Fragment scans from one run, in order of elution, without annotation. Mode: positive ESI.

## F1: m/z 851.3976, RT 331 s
m/z = 268.9870; 299.2551; 323.1513; 330.9918; 352.1335; 353.1427; 437.1942; 438.1939; 439.8113; 444.8388; 458.1650; 468.1499; 473.4230; 513.1841; 539.2394; 583.0664; 595.8723; 637.9670; 676.0327; 722.9993; 785.0140; 808.0186
abundance = 17; 22; 20; 24; 20; 20; 100; 27; 17; 17; 18; 17; 18; 17; 18; 20; 22; 23; 21; 22; 17; 28

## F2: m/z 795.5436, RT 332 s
m/z = 292.0851; 292.1327; 303.9215; 340.3232; 346.9350; 383.0760; 384.2573; 437.1897; 457.0793; 467.6548; 480.0112; 492.0783; 525.1021; 555.1344; 588.0755; 612.1960; 620.7703; 638.0374; 653.0823; 692.1814; 749.5270; 795.5421
abundance = 14; 11; 14; 15; 14; 14; 14; 16; 9; 9; 12; 11; 15; 14; 11; 11; 11; 9; 13; 11; 13; 100

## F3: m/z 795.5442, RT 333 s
m/z = 166.1995; 248.0049; 319.1284; 323.1584; 339.1089; 366.2867; 382.0677; 438.1932; 453.1219; 459.1199; 468.1240; 493.4878; 502.0717; 515.2151; 519.2711; 543.2031; 594.8135; 604.5032; 643.2617; 738.9711; 768.4667; 795.5395
abundance = 27; 18; 24; 23; 18; 20; 20; 20; 18; 23; 24; 23; 23; 24; 19; 20; 20; 22; 22; 19; 21; 100

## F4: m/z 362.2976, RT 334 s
m/z = 91.9174; 102.0932; 119.0800; 123.1144; 124.1170; 132.0795; 133.0214; 142.0367; 150.0195; 163.8856; 168.0059; 202.1049; 227.0643; 228.0672; 275.9957; 283.2609; 284.2622; 285.1838; 307.1504; 340.3143; 341.3457; 347.9202
abundance = 50; 71; 42; 56; 39; 44; 48; 50; 40; 36; 41; 34; 37; 78; 37; 91; 40; 47; 36; 100; 44; 35

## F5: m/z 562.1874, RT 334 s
m/z = 52.9686; 81.9843; 163.9773; 207.0700; 209.0945; 231.8218; 235.1308; 241.9150; 243.7729; 249.0802; 298.0348; 300.0237; 311.1505; 342.0920; 350.0006; 353.1522; 354.0935; 354.1487; 355.0963; 356.0936; 357.0287; 357.1093
abundance = 9; 9; 10; 8; 10; 11; 9; 9; 9; 8; 39; 13; 9; 11; 11; 9; 100; 9; 15; 70; 10; 20

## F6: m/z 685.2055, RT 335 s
m/z = 132.9778; 204.8134; 224.7667; 235.0941; 290.9741; 298.0274; 310.0420; 310.9328; 335.1258; 339.0799; 342.0846; 351.1261; 353.1473; 354.0936; 355.0995; 356.0027; 356.0905; 357.1009; 361.9725; 372.0887; 383.9963; 463.7722
abundance = 11; 11; 10; 13; 10; 17; 9; 10; 10; 10; 10; 9; 15; 100; 25; 10; 45; 19; 11; 10; 10; 10

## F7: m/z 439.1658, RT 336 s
m/z = 103.0102; 153.0332; 185.1316; 190.0824; 191.0331; 198.0482; 224.0990; 227.9802; 228.0672; 229.1447; 230.0587; 231.0779; 233.0856; 233.1482; 237.0714; 246.0813; 248.8366; 249.0958; 250.0847; 250.1224; 308.1386; 437.1849
abundance = 16; 13; 10; 11; 11; 11; 11; 10; 17; 13; 10; 100; 12; 11; 11; 11; 14; 24; 10; 10; 12; 16

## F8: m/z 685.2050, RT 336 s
m/z = 62.9057; 101.9516; 200.0926; 214.7502; 237.0761; 237.2845; 248.9685; 283.1239; 291.7999; 298.0258; 307.1471; 347.8667; 353.1508; 354.0928; 355.1003; 356.0943; 389.7830; 395.0427; 422.2751; 437.1904; 535.7656; 591.7603
abundance = 15; 15; 16; 17; 19; 22; 16; 27; 16; 20; 15; 17; 21; 100; 27; 83; 15; 17; 17; 17; 15; 14

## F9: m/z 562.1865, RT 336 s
m/z = 207.0787; 208.9533; 268.0546; 295.0594; 298.0368; 300.0270; 300.0653; 311.0222; 312.9368; 321.0947; 341.0716; 350.0716; 351.1189; 351.1748; 354.0968; 355.0982; 356.1009; 357.0831; 374.8662; 377.7659; 384.1643; 484.8340
abundance = 20; 13; 18; 26; 31; 17; 15; 16; 13; 17; 17; 13; 16; 13; 100; 25; 48; 17; 19; 18; 22; 18

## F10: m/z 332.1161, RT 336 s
m/z = 109.0592; 123.1190; 127.0165; 132.0522; 142.0587; 154.0136; 156.0184; 180.8961; 202.1064; 202.1532; 209.0453; 209.1058; 212.0635; 219.0652; 235.0211; 240.1722; 247.0439; 254.9841; 269.0615; 272.0910; 284.2067; 296.3498
abundance = 69; 71; 36; 40; 35; 100; 40; 34; 38; 38; 38; 40; 60; 36; 34; 38; 40; 39; 39; 40; 37; 43

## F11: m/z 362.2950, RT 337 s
m/z = 80.0174; 95.0834; 102.0908; 105.0721; 121.0955; 123.1118; 124.1215; 157.0606; 169.1379; 192.9056; 228.0614; 250.1791; 283.2601; 284.1799; 284.2630; 300.0309; 303.2042; 330.2106; 340.3223; 341.3280; 341.3601; 341.8162
abundance = 24; 24; 100; 45; 35; 30; 31; 38; 25; 31; 28; 22; 22; 33; 26; 31; 31; 28; 29; 28; 28; 27

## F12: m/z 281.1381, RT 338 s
m/z = 103.0538; 105.0711; 131.0863; 133.0621; 134.0635; 134.1693; 136.9409; 152.9937; 153.9184; 158.0523; 159.0473; 169.9049; 181.9791; 184.1200; 198.1460; 207.0986; 229.0481; 246.0343; 249.9806; 262.1917
abundance = 30; 100; 26; 54; 26; 7; 26; 8; 30; 23; 21; 38; 24; 25; 28; 29; 24; 20; 23; 22

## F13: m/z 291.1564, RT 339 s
m/z = 112.9935; 120.0769; 129.0682; 131.0453; 142.0348; 145.0515; 155.0489; 158.0949; 159.0724; 161.0340; 176.8788; 188.1252; 189.0847; 189.1202; 203.1006; 219.1328; 221.1231; 232.1401; 233.1536; 234.1551; 243.2231; 249.1812
abundance = 32; 25; 22; 23; 30; 20; 23; 19; 25; 25; 24; 21; 24; 20; 22; 20; 23; 18; 37; 26; 22; 100

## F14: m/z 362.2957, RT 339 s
m/z = 102.0904; 103.0922; 123.1161; 124.9900; 142.9900; 152.9863; 154.9548; 187.0484; 198.1152; 202.0993; 231.1314; 240.0610; 246.2216; 251.1116; 277.1207; 283.2581; 283.2844; 300.3720; 300.9173; 340.3159; 340.3419; 343.1714
abundance = 100; 47; 66; 43; 58; 40; 51; 52; 38; 55; 44; 43; 42; 39; 46; 55; 40; 54; 46; 100; 41; 61

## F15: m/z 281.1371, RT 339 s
m/z = 97.0968; 103.0506; 105.0689; 119.0170; 121.0253; 123.9750; 124.0238; 132.0840; 133.0658; 135.0769; 139.8867; 148.9973; 149.0200; 149.0993; 163.9925; 173.9264; 183.1112; 184.1172; 236.1328; 251.8912; 252.8588; 272.8891
abundance = 43; 51; 100; 36; 33; 35; 36; 38; 63; 34; 41; 42; 44; 40; 33; 40; 39; 33; 37; 42; 34; 39

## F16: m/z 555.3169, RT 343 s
m/z = 117.9533; 123.1035; 124.0417; 177.0341; 196.1062; 198.1742; 233.0915; 234.1370; 235.9007; 245.0832; 276.8891; 289.1543; 290.8792; 291.1543; 295.0526; 331.2102; 335.2172; 400.9832; 415.0706; 419.9878; 423.2368; 553.4390
abundance = 19; 18; 15; 22; 17; 20; 35; 16; 16; 23; 24; 100; 16; 16; 14; 16; 14; 18; 30; 22; 14; 14

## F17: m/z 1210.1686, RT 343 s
m/z = 120.9663; 223.1257; 233.0812; 234.1005; 250.1665; 285.1067; 288.1428; 289.1482; 290.1659; 307.1722; 523.8495; 539.9431; 647.7535; 719.9692; 732.7039; 776.8113; 856.4587; 875.0353; 938.1749; 944.0012; 978.1152; 1050.5541
abundance = 49; 37; 34; 52; 29; 31; 37; 100; 47; 55; 31; 28; 33; 33; 58; 36; 39; 34; 44; 30; 31; 39

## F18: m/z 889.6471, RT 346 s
m/z = 173.1582; 231.0043; 239.3030; 251.0454; 280.9109; 349.9225; 352.9186; 358.3538; 363.2447; 364.2500; 385.2337; 400.3332; 407.1363; 414.9041; 422.3237; 441.8888; 490.2129; 490.2878; 534.7106; 569.7918; 753.3525; 801.4453
abundance = 32; 25; 23; 21; 25; 22; 27; 23; 100; 49; 24; 23; 24; 28; 94; 22; 22; 29; 22; 25; 27; 42

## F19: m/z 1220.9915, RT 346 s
m/z = 166.0819; 296.8294; 313.2078; 334.1355; 362.8516; 363.2488; 364.2588; 387.9379; 399.3424; 422.3242; 423.1014; 425.3233; 501.3010; 534.2597; 540.3174; 689.0854; 752.0529; 756.4040; 929.1306; 962.4965; 1084.7484; 1181.4480
abundance = 18; 27; 19; 18; 33; 100; 37; 19; 21; 81; 18; 18; 20; 18; 28; 19; 19; 20; 18; 21; 19; 18

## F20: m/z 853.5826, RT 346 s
m/z = 168.9773; 169.9827; 199.0268; 233.1724; 249.9932; 257.9483; 313.2061; 363.2552; 365.2517; 368.1370; 373.2271; 399.0044; 422.3065; 423.3184; 485.3027; 625.8893; 660.9960; 808.0037; 808.7250; 809.0016; 809.0126; 853.5703
abundance = 44; 58; 52; 48; 62; 46; 46; 88; 46; 48; 51; 49; 100; 50; 48; 60; 51; 83; 50; 52; 45; 92

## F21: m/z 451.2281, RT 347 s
m/z = 206.9926; 216.0177; 220.0529; 237.1126; 241.7384; 264.8249; 275.3013; 289.1096; 312.9013; 332.8595; 337.0999; 359.3226; 362.1238; 382.7803; 382.8192; 391.2654; 392.2486; 434.5056; 449.3044; 451.2277
abundance = 14; 10; 12; 14; 22; 14; 14; 12; 14; 14; 12; 9; 18; 10; 8; 9; 8; 12; 4; 100

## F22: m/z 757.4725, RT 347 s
m/z = 216.9343; 231.1434; 243.1207; 245.1047; 261.0970; 286.9106; 323.8752; 363.2443; 375.2860; 401.3415; 410.8959; 419.2249; 438.3185; 529.8842; 541.6612; 574.0328; 578.9935; 630.2238; 644.7725; 684.1669; 755.4734; 757.4656
abundance = 19; 20; 21; 18; 22; 16; 21; 27; 20; 19; 17; 16; 20; 15; 22; 16; 21; 20; 15; 16; 15; 100

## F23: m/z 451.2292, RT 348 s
m/z = 184.1280; 220.9248; 246.2309; 260.8398; 263.1885; 280.8341; 280.9509; 290.9095; 296.8842; 301.0312; 308.9005; 309.1384; 319.7868; 341.0104; 354.3708; 356.4158; 360.2401; 375.9456; 400.1581; 417.0393; 445.2716; 451.2250
abundance = 11; 12; 11; 10; 8; 11; 8; 8; 8; 14; 16; 8; 11; 13; 13; 12; 9; 11; 11; 8; 8; 100

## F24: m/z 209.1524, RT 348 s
m/z = 115.0508; 116.9416; 123.0394; 124.1103; 133.0994; 135.1162; 136.0828; 139.1180; 149.0581; 151.1007; 151.1108; 151.1167; 167.0835; 171.2019; 178.0348; 179.1012; 193.1155; 194.1302; 194.2429; 194.9148; 202.0172; 209.1500
abundance = 39; 40; 38; 32; 68; 17; 30; 44; 46; 39; 27; 35; 33; 33; 22; 100; 65; 25; 10; 40; 29; 88

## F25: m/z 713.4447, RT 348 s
m/z = 165.0546; 166.0714; 171.0717; 292.9329; 327.1899; 331.1622; 363.2459; 381.2242; 395.3312; 423.1750; 423.4821; 465.1576; 474.2769; 477.9424; 495.4843; 497.7598; 499.4264; 507.2432; 508.2411; 679.3026; 703.6606; 713.4420
abundance = 10; 12; 8; 12; 10; 20; 13; 10; 9; 12; 10; 9; 10; 10; 14; 11; 11; 9; 12; 13; 10; 100

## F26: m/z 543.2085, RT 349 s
m/z = 79.0817; 109.0944; 169.0601; 183.1058; 224.0898; 234.9690; 291.1370; 294.1606; 316.9031; 347.0539; 373.7953; 395.4855; 433.1885; 434.2068; 436.1834; 452.1906; 453.9700; 470.1808; 507.2370; 507.2858; 508.2456; 528.2680
abundance = 26; 26; 33; 29; 30; 29; 29; 26; 33; 29; 31; 26; 100; 41; 32; 32; 33; 26; 28; 33; 39; 29

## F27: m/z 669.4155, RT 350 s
m/z = 133.0650; 141.0544; 142.0609; 155.0613; 186.0857; 192.9441; 199.0913; 246.1154; 252.2073; 295.8802; 317.0661; 318.0841; 370.8342; 377.6766; 407.1807; 420.3790; 433.2045; 433.7881; 476.4988; 500.7617; 624.3608; 669.4170
abundance = 11; 11; 9; 11; 9; 12; 11; 13; 10; 11; 12; 9; 10; 9; 28; 13; 12; 10; 12; 11; 11; 100

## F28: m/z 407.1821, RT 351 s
m/z = 98.0524; 166.0535; 174.0919; 186.0968; 187.1029; 217.0781; 237.0422; 243.0525; 245.0643; 248.1681; 257.1466; 268.1653; 273.0997; 276.2004; 281.0544; 291.1880; 292.1704; 306.1431; 315.0775; 321.1159; 393.1735; 407.1807
abundance = 23; 30; 36; 26; 27; 34; 28; 24; 26; 30; 38; 36; 24; 32; 36; 29; 26; 24; 23; 25; 24; 100

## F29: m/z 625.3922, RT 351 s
m/z = 133.0680; 155.0663; 224.9309; 227.1273; 232.1280; 235.1705; 271.1494; 281.9460; 299.0936; 323.8574; 333.0703; 348.8435; 349.1299; 357.1265; 357.6872; 380.2262; 388.3497; 407.1785; 408.1611; 408.1907; 539.8364; 625.3922
abundance = 9; 10; 12; 8; 9; 12; 18; 10; 8; 9; 11; 9; 11; 8; 9; 8; 9; 13; 20; 8; 9; 100

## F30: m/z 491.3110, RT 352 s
m/z = 158.9619; 209.1142; 220.9278; 233.9084; 234.1672; 257.1494; 259.1383; 266.1092; 275.1596; 276.1622; 281.1611; 308.2047; 321.2906; 333.0593; 366.1689; 380.7269; 391.8917; 402.8542; 419.1678; 426.2186; 461.7896; 489.3141
abundance = 35; 28; 30; 29; 34; 100; 31; 30; 34; 43; 36; 39; 31; 36; 31; 59; 31; 29; 29; 29; 31; 34

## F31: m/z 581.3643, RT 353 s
m/z = 111.0343; 133.0627; 155.0687; 156.0724; 159.0548; 199.0941; 239.1644; 252.1504; 260.1010; 260.9362; 289.1401; 304.1195; 306.8539; 307.1281; 316.1701; 327.2475; 332.8958; 342.2208; 385.2180; 507.9136; 577.8925; 581.3608
abundance = 18; 18; 23; 19; 14; 15; 16; 15; 14; 14; 15; 17; 15; 28; 20; 14; 20; 15; 14; 15; 18; 100

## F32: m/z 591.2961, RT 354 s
m/z = 49.9953; 100.1108; 216.2137; 232.1886; 234.0302; 258.9722; 281.9693; 288.7645; 291.9832; 301.1382; 306.1638; 306.7911; 307.1414; 308.0544; 308.1422; 353.1472; 361.2607; 421.8698; 429.1286; 436.7863; 477.1594; 589.3967
abundance = 7; 6; 6; 7; 7; 7; 7; 9; 7; 7; 6; 8; 100; 6; 19; 7; 7; 8; 7; 7; 9; 7

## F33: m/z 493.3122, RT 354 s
m/z = 106.0331; 136.0549; 142.0561; 156.0717; 164.9600; 197.0688; 199.0980; 243.1175; 248.9682; 303.2558; 304.9113; 307.1468; 323.2128; 370.1062; 372.7184; 391.0318; 394.9394; 405.1385; 419.1637; 454.5172; 463.4077; 493.3087
abundance = 7; 8; 7; 8; 9; 8; 8; 7; 8; 8; 8; 8; 11; 7; 8; 8; 8; 8; 7; 7; 7; 100

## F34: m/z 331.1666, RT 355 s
m/z = 91.0549; 107.0872; 109.0583; 110.0675; 110.8687; 116.9674; 120.8327; 121.0613; 121.0990; 127.0123; 133.0586; 134.8873; 149.0915; 149.1261; 150.1024; 175.9034; 187.0171; 219.0393; 240.2598; 243.0896; 244.1335; 268.9774
abundance = 9; 9; 15; 9; 10; 7; 8; 16; 18; 32; 10; 8; 15; 9; 9; 8; 26; 100; 8; 9; 8; 8

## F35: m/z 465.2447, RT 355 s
m/z = 112.9850; 163.7989; 169.1067; 179.9388; 205.1297; 211.0847; 233.0903; 236.8491; 240.2307; 258.9306; 267.0354; 271.2444; 295.0078; 302.1339; 312.9894; 341.2531; 353.1510; 361.0679; 441.1526; 446.4275; 462.3031; 465.2392
abundance = 17; 17; 21; 15; 19; 17; 16; 21; 16; 20; 17; 17; 14; 16; 18; 16; 17; 23; 19; 21; 16; 100

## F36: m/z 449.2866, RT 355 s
m/z = 110.8918; 145.0970; 158.0748; 173.0848; 178.9922; 206.8809; 254.1201; 255.8491; 255.9160; 256.1740; 271.8151; 305.9446; 320.9019; 326.9667; 376.0576; 388.1300; 413.2637; 428.0286; 438.6729; 446.8523; 447.3152; 449.2834
abundance = 11; 9; 9; 13; 9; 13; 11; 9; 9; 12; 11; 9; 11; 10; 9; 14; 14; 11; 9; 8; 11; 100

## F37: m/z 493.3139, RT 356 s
m/z = 123.0990; 133.0604; 133.0787; 133.0994; 159.0850; 220.9308; 243.9155; 258.8826; 281.1912; 284.8578; 301.8087; 346.8167; 361.1625; 371.8276; 402.1435; 410.2144; 415.1879; 422.2175; 446.7766; 456.7308; 468.9559; 493.3082
abundance = 21; 21; 22; 21; 26; 26; 26; 19; 20; 17; 19; 24; 18; 19; 18; 23; 18; 18; 23; 18; 23; 100

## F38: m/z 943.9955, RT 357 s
m/z = 194.1182; 241.0712; 271.0543; 351.1352; 360.1268; 374.1957; 395.1769; 461.1740; 476.2470; 490.8345; 493.3335; 504.9351; 507.8016; 508.0393; 536.7885; 593.3830; 618.1651; 633.6414; 686.4233; 710.8491; 788.8395; 793.2676
abundance = 100; 77; 77; 61; 61; 72; 70; 88; 65; 60; 60; 86; 58; 67; 58; 77; 60; 70; 56; 89; 56; 67

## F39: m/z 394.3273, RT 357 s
m/z = 110.9715; 125.0256; 159.0800; 179.0775; 185.1044; 191.0714; 203.0171; 213.0761; 215.0914; 217.1631; 230.8470; 237.1157; 259.0748; 295.2180; 306.8156; 312.2856; 316.0286; 330.0332; 343.0019; 357.2130; 369.1841; 392.3056
abundance = 54; 62; 64; 61; 89; 69; 75; 72; 71; 62; 67; 93; 69; 64; 77; 69; 82; 100; 79; 74; 69; 67

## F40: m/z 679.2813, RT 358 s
m/z = 192.2096; 242.9130; 257.9006; 272.9749; 277.0117; 301.0591; 336.1252; 337.1075; 342.3537; 351.0257; 351.1330; 352.1382; 353.1351; 354.1389; 368.0151; 400.7635; 420.8121; 421.2343; 424.7820; 459.2103; 526.1298; 541.7206
abundance = 5; 8; 6; 6; 6; 6; 8; 7; 6; 7; 100; 40; 9; 7; 6; 6; 7; 6; 5; 8; 5; 6

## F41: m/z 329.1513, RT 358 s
m/z = 66.9811; 68.9469; 91.0455; 103.0538; 105.0284; 131.0486; 132.0489; 146.0553; 181.0969; 191.0853; 209.0939; 210.1029; 229.1376; 230.1519; 244.1595; 254.1648; 255.0287; 270.1790; 272.1994; 286.2155; 299.1524; 314.2119
abundance = 15; 16; 18; 29; 29; 100; 28; 16; 24; 20; 90; 22; 17; 18; 42; 16; 15; 23; 17; 54; 16; 44

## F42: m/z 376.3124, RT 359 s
m/z = 102.0904; 115.9644; 121.0971; 123.1145; 128.1046; 140.1436; 157.9299; 171.0303; 182.9472; 202.1013; 220.9251; 221.1944; 243.8663; 265.0553; 275.0110; 299.2694; 302.2012; 311.2934; 312.2921; 313.3137; 359.8024; 368.3535
abundance = 79; 22; 23; 26; 22; 19; 18; 19; 22; 37; 21; 18; 26; 18; 23; 20; 46; 68; 67; 19; 21; 100

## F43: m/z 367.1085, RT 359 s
m/z = 64.8849; 75.8793; 81.9987; 100.1114; 103.0862; 109.0966; 142.1589; 170.8897; 187.0213; 202.1811; 208.9849; 211.1457; 214.1759; 214.8669; 217.1956; 236.0934; 239.9564; 272.1403; 312.1803; 324.3214; 333.1469; 341.7169
abundance = 10; 13; 14; 39; 13; 12; 100; 10; 11; 39; 12; 10; 10; 13; 12; 13; 10; 10; 11; 11; 10; 12

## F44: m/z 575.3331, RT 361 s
m/z = 79.0411; 88.0900; 141.8168; 161.0998; 197.0774; 233.1999; 235.1689; 245.7598; 259.0782; 277.1750; 278.1656; 281.1747; 299.1592; 299.3245; 300.1643; 315.1125; 315.1605; 334.1539; 339.1754; 385.0816; 437.2070; 461.7815
abundance = 13; 14; 14; 13; 13; 12; 14; 13; 13; 22; 15; 14; 100; 15; 12; 12; 12; 14; 17; 12; 13; 13

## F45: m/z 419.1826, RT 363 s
m/z = 121.0451; 124.0882; 148.9124; 161.0998; 161.1301; 162.1322; 164.9934; 183.1114; 205.0215; 216.1261; 237.0852; 250.1476; 268.1719; 283.2612; 285.1109; 304.0087; 330.7819; 336.0011; 337.8570; 410.9608; 416.7470; 419.1815
abundance = 20; 20; 22; 23; 26; 19; 18; 18; 28; 24; 22; 21; 25; 23; 24; 23; 23; 21; 25; 23; 23; 100

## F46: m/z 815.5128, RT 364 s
m/z = 111.0428; 269.9742; 301.1351; 423.1795; 435.2283; 476.1387; 530.7556; 531.7695; 553.0832; 567.2911; 660.8890; 664.0140; 681.4423; 694.9083; 711.6246; 715.6125; 729.2222; 729.4020; 751.0439; 757.6422; 789.7404; 815.5062
abundance = 11; 12; 10; 15; 12; 15; 12; 14; 11; 11; 11; 11; 11; 12; 14; 11; 12; 21; 11; 12; 11; 100

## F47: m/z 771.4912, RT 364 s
m/z = 200.1067; 219.1712; 257.1340; 303.1313; 306.0981; 402.9665; 413.8995; 435.2324; 453.2667; 484.9042; 494.1211; 495.5291; 499.7917; 525.6961; 550.6331; 554.7134; 599.6935; 665.3174; 677.6599; 686.3740; 689.1434; 771.4849
abundance = 21; 15; 16; 15; 17; 17; 15; 20; 16; 14; 17; 20; 14; 14; 18; 22; 14; 19; 16; 43; 16; 100

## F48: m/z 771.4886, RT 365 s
m/z = 169.0821; 185.0721; 201.9072; 219.1537; 230.1040; 257.1310; 289.9636; 301.1837; 303.1420; 329.2097; 345.2362; 402.4435; 440.9192; 458.7926; 508.0978; 611.9857; 633.8578; 683.8870; 685.3774; 720.1566; 740.2883; 771.4841
abundance = 7; 7; 7; 8; 7; 8; 7; 11; 7; 7; 7; 7; 7; 7; 7; 7; 7; 7; 7; 7; 10; 100

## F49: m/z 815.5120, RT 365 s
m/z = 116.9224; 199.0889; 226.9567; 282.1804; 290.8692; 331.0867; 361.3333; 368.3476; 391.2031; 398.0633; 414.8479; 434.2911; 596.7194; 624.7753; 649.0311; 699.0863; 729.4269; 755.3927; 773.7138; 812.5401; 812.6309; 815.5096
abundance = 11; 10; 11; 10; 9; 9; 10; 8; 9; 11; 11; 10; 10; 8; 10; 11; 10; 10; 9; 9; 9; 100

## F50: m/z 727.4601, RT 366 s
m/z = 157.0782; 174.9572; 200.1547; 216.0883; 227.1186; 243.1242; 257.1342; 259.1136; 274.1438; 281.8127; 288.1565; 328.8920; 370.8118; 381.2909; 419.2133; 441.1408; 560.1933; 603.7415; 641.3409; 641.3889; 667.4451; 727.4606
abundance = 7; 8; 7; 7; 9; 7; 8; 8; 7; 10; 8; 8; 7; 7; 6; 7; 8; 8; 9; 13; 7; 100

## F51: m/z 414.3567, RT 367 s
m/z = 99.0408; 99.0628; 127.1400; 158.9773; 182.9984; 205.1072; 227.1936; 230.8625; 241.9029; 246.8939; 264.1456; 298.8187; 309.1669; 311.2901; 316.8434; 353.2220; 353.9257; 363.0492; 386.2467; 388.2521; 412.8557; 414.3615
abundance = 100; 30; 38; 20; 29; 30; 33; 25; 26; 23; 24; 28; 24; 22; 16; 25; 22; 22; 18; 23; 30; 26

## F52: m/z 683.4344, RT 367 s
m/z = 111.0345; 127.0390; 139.0666; 155.0739; 183.0927; 198.8811; 243.0869; 331.1736; 353.2122; 367.0956; 371.2212; 372.2313; 405.3115; 431.2018; 540.3459; 588.7528; 589.7433; 597.3181; 598.3425; 660.7513; 675.7858; 683.4323
abundance = 7; 6; 6; 8; 7; 6; 7; 10; 7; 6; 6; 8; 7; 7; 6; 6; 7; 15; 7; 7; 6; 100

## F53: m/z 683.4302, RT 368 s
m/z = 95.0447; 137.0914; 160.1134; 171.0569; 199.0931; 200.9944; 227.1738; 246.1169; 253.1997; 257.1450; 271.2050; 293.1851; 353.2059; 353.2605; 354.0787; 354.2113; 371.2145; 372.2210; 385.1165; 435.2086; 597.3201; 683.4279
abundance = 4; 4; 4; 7; 6; 4; 5; 4; 6; 5; 11; 14; 58; 5; 7; 16; 15; 10; 4; 4; 10; 100

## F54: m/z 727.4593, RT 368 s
m/z = 107.9611; 111.1162; 174.9991; 185.0827; 243.1207; 253.1925; 254.1963; 271.1989; 279.0478; 301.1349; 343.1714; 353.2057; 371.2199; 372.2243; 375.1989; 379.7877; 387.1840; 431.1639; 435.2196; 576.3385; 705.5522; 727.4576
abundance = 9; 8; 6; 6; 6; 7; 6; 9; 7; 9; 6; 38; 30; 10; 11; 6; 8; 7; 8; 6; 6; 100

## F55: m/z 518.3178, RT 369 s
m/z = 58.0751; 121.0932; 145.1004; 147.1135; 150.1268; 157.1054; 175.1567; 178.1385; 189.1235; 213.1619; 253.2059; 254.1985; 255.1896; 271.2022; 293.1841; 294.1849; 311.1976; 353.2068; 354.2119; 371.2178; 372.2187; 479.3403
abundance = 11; 9; 11; 13; 9; 9; 18; 9; 14; 17; 18; 10; 9; 37; 26; 12; 17; 100; 28; 78; 27; 10

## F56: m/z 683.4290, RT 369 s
m/z = 159.1149; 214.1212; 215.1203; 253.0754; 253.1942; 271.1491; 271.1992; 274.1431; 311.1967; 353.2072; 354.2071; 361.1697; 371.2160; 372.2209; 395.1328; 557.2936; 597.3069; 598.3331; 611.3270; 680.4542; 681.5345; 683.4313
abundance = 7; 4; 6; 4; 5; 5; 12; 5; 7; 31; 7; 4; 17; 7; 5; 6; 5; 6; 4; 5; 5; 100

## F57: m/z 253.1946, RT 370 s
m/z = 91.0527; 111.9063; 116.0649; 117.0718; 121.0981; 128.0589; 129.0687; 130.0718; 131.0839; 141.0677; 142.0777; 143.0847; 145.0979; 149.1299; 155.0770; 157.1105; 169.1000; 171.1202; 172.0257; 197.1313; 223.1266; 224.1494
abundance = 24; 17; 25; 56; 33; 38; 41; 16; 31; 33; 18; 100; 36; 27; 18; 31; 27; 27; 16; 39; 16; 22

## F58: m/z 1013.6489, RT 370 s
m/z = 105.0454; 121.0975; 159.1225; 173.0532; 293.1831; 297.0555; 301.1464; 307.1675; 315.9363; 329.2486; 340.0515; 352.0886; 353.0753; 353.2062; 354.2136; 371.2136; 372.2251; 417.8929; 514.8085; 545.7853; 686.4173; 869.0852
abundance = 19; 18; 17; 17; 30; 20; 32; 24; 20; 19; 17; 20; 18; 100; 78; 56; 31; 17; 19; 22; 20; 18

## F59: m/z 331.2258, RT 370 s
m/z = 77.9687; 91.0491; 93.0740; 93.0908; 105.0700; 109.1006; 115.0571; 117.0678; 118.0720; 133.0988; 141.0698; 145.0979; 146.1200; 149.1310; 155.0874; 157.0994; 171.1138; 182.1062; 183.1172; 197.1315; 213.1624; 253.1879
abundance = 29; 43; 28; 36; 27; 28; 31; 100; 30; 31; 42; 46; 28; 86; 36; 71; 51; 45; 31; 44; 62; 50

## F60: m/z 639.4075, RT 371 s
m/z = 111.0363; 140.0797; 171.0612; 186.0838; 199.0972; 216.0731; 242.2708; 243.1132; 257.1335; 273.1062; 275.1261; 287.1390; 301.1414; 303.1585; 375.1854; 386.0424; 433.4687; 438.8100; 497.7860; 553.2917; 628.3459; 639.4051
abundance = 4; 5; 5; 4; 4; 4; 5; 4; 5; 8; 4; 7; 5; 5; 7; 5; 5; 5; 4; 4; 4; 100

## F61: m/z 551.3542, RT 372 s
m/z = 83.0982; 126.0626; 127.0377; 142.0585; 168.9411; 174.1444; 184.8932; 188.0624; 199.0913; 218.0719; 257.1277; 266.9801; 287.1585; 301.1464; 303.1423; 340.8414; 352.6756; 425.2136; 465.2332; 500.0093; 507.3307; 551.3522
abundance = 3; 3; 9; 3; 4; 4; 4; 3; 3; 3; 3; 3; 4; 5; 5; 4; 3; 5; 12; 4; 4; 100

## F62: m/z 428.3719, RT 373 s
m/z = 99.0393; 103.0396; 138.9959; 144.0989; 145.0443; 148.0828; 186.0860; 187.1137; 190.0548; 191.1787; 202.1054; 217.1044; 234.0972; 267.2648; 271.0739; 311.2905; 324.3243; 326.3048; 368.3596; 369.2758; 371.1678; 428.3666
abundance = 36; 40; 37; 42; 33; 33; 40; 39; 46; 46; 100; 36; 37; 39; 33; 97; 90; 39; 41; 35; 42; 80

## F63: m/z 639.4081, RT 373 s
m/z = 133.0627; 191.0026; 202.1162; 218.8559; 228.1273; 239.1244; 241.8221; 259.1068; 261.0359; 269.8922; 271.1559; 275.1395; 301.1532; 403.1020; 419.1679; 419.9180; 463.1894; 551.6419; 553.2879; 558.6577; 567.3143; 639.4051
abundance = 31; 26; 27; 20; 25; 25; 24; 23; 27; 20; 20; 27; 28; 25; 29; 31; 22; 32; 39; 20; 20; 100

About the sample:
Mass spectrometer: maXis
Study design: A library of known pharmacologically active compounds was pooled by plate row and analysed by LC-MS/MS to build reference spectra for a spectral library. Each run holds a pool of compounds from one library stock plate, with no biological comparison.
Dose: 10 µM
Run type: standard
Extract: methanol
Dataset: NIH Pharmacologically Active Library
